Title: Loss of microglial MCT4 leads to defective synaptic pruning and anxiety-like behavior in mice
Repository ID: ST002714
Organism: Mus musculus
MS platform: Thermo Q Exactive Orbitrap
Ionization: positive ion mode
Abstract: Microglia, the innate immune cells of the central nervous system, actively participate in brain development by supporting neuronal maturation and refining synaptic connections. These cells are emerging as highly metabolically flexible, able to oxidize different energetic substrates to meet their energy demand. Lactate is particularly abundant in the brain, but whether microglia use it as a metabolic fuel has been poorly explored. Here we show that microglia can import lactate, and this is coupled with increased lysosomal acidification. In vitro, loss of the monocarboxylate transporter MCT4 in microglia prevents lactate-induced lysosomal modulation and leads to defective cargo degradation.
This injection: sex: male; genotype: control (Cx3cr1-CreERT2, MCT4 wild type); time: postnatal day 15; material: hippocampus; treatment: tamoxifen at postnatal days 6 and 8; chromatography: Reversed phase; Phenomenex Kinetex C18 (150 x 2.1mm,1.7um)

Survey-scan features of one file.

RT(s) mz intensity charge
92 184.986 3.5e5 -
92 114.967 3.1e5 -
92 304.893 2.2e5 -
92 168.920 1.2e5 -
92 246.862 3.7e4 -
92 186.987 3.4e4 -
92 269.247 3.2e4 -
92 113.960 1.3e5 -
92 183.985 9.0e4 -
92 112.519 4.3e4 -
92 87.092 3.5e4 -
92 326.873 3.4e4 -
93 184.990 6.1e4 -
93 212.945 4.5e4 -
93 380.887 4.1e4 -
93 300.921 3.6e4 -
93 98.071 2.9e4 -
93 142.978 2.7e4 -
93 287.889 5.2e5 1
93 139.982 3.6e5 -
93 170.985 3.4e5 -
93 112.967 1.6e5 -
93 99.514 6.7e4 -
93 113.007 6.6e4 -
93 140.068 5.2e4 -
93 169.123 5.0e4 -
93 212.001 4.2e4 -
93 359.819 3.2e4 -
93 235.031 2.8e4 -
93 176.972 3.8e5 -
93 236.907 3.3e5 -
93 276.897 1.6e5 -
93 113.960 1.4e5 -
93 305.900 1.4e5 -
93 156.966 1.0e5 -
93 314.850 9.6e4 -
93 213.185 5.1e4 -
93 217.105 4.2e4 -
93 143.011 4.2e4 -
93 319.113 4.2e4 -
93 290.887 4.2e4 -
93 318.887 3.8e4 -
93 181.029 3.6e4 -
93 113.036 3.6e4 -
93 434.852 3.6e4 -
93 173.079 3.5e4 -
93 269.921 3.0e4 -
93 83.086 3.0e4 -
93 125.972 2.8e4 -
94 90.008 2.1e5 -
94 285.893 7.0e4 -
94 126.956 5.3e4 -
94 129.979 4.0e5 -
94 236.939 1.6e5 -
94 160.970 8.0e4 -
94 286.855 4.8e4 -
94 135.970 3.9e4 -
94 123.965 3.9e4 -
94 141.965 3.7e4 -
94 299.913 3.6e4 -
94 111.055 3.5e4 -
94 444.808 3.4e4 -
94 283.019 3.2e4 -
94 70.065 2.9e4 -
94 133.974 6.6e4 -
94 83.064 3.7e4 -
94 109.065 3.2e4 -
94 151.076 2.9e4 -
95 98.016 8.1e4 -
95 130.978 5.6e4 -
95 151.938 3.9e4 -
95 136.076 3.7e4 -
95 100.967 3.7e4 -
95 259.894 3.2e4 -
95 199.001 3.2e4 -
95 157.123 3.2e4 -
95 143.963 3.0e4 -
95 227.983 1.6e5 -
95 110.016 1.5e5 -
95 100.932 8.5e4 -
95 114.961 5.9e4 -
95 98.060 2.9e4 -
95 116.107 2.9e4 -
95 186.956 5.8e5 -
95 154.999 5.8e4 -
95 139.112 4.0e4 -
95 195.099 3.6e4 -
95 154.059 3.3e4 -
95 112.956 2.7e4 -
95 103.956 2.5e4 -
96 155.974 2.1e5 -
96 141.953 5.9e4 -
96 77.001 5.1e4 -
96 132.066 3.7e4 -
96 138.986 3.5e4 -
96 214.518 3.0e4 -
97 184.961 4.5e4 -
97 190.988 4.2e4 -
97 72.045 3.4e4 -
97 224.128 3.4e5 1
